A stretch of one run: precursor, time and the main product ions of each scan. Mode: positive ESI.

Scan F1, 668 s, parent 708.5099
m/z;Relative
607.391;999
551.326;853
663.453;807
495.263;439
664.457;407
552.324;332
608.390;290
609.388;209
496.267;207
553.329;179

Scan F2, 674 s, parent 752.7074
m/z;Relative
430.693;999
432.694;548
376.734;426
434.687;344
372.734;325
374.736;319
430.493;202
487.695;183
536.704;177
371.252;169

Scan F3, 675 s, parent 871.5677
m/z;Relative
871.571;999
593.271;422
533.247;277
592.264;244
490.681;218
436.676;203
594.280;186
606.559;171
213.103;158
109.087;149

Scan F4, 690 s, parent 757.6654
m/z;Relative
490.653;999
488.653;552
432.694;468
546.611;348
370.744;281
430.691;243
753.560;243
256.816;226
486.657;204
754.540;204

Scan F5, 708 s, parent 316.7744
m/z;Relative
256.109;999
97.053;628
190.095;566
204.044;521
259.051;513
82.931;504
214.106;495
314.349;495
194.958;486
254.813;469

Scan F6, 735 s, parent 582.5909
m/z;Relative
282.276;999
299.302;480
281.292;290
300.304;228
580.497;169
579.491;143
253.282;141
537.538;133
220.943;131
283.251;122

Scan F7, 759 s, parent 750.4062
m/z;Relative
709.381;999
710.382;468
711.382;334
712.391;257
430.695;244
432.698;244
376.730;183
374.733;177
256.815;150
258.812;128

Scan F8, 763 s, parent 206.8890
m/z;Relative
150.057;999
148.076;385
124.076;294
149.064;228
125.057;195
133.038;181
83.048;172
123.068;157
151.067;133
165.133;130

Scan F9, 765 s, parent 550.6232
m/z;Relative
550.627;999
138.896;151
256.820;130
103.994;125
212.825;125
258.815;123
278.899;118
414.235;114
359.138;112
372.156;110

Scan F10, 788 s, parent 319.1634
m/z;Relative
319.163;999
213.110;241
278.137;180
238.102;168
239.102;134
173.917;110
301.130;110
306.229;108
212.107;104
157.059;96

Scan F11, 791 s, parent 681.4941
m/z;Relative
540.474;999
681.500;635
638.453;400
559.488;295
541.475;262
254.896;238
216.927;229
164.002;222
120.956;218
639.468;211

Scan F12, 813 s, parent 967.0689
m/z;Relative
922.005;999
168.032;252
923.029;230
125.022;165
894.981;151
190.051;147
121.080;134
635.720;134
824.381;130
962.380;121

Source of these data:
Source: Porites
MS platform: maXis
Study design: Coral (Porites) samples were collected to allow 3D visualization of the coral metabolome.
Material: coral tissue
Title: 3D Coral Metabolomics
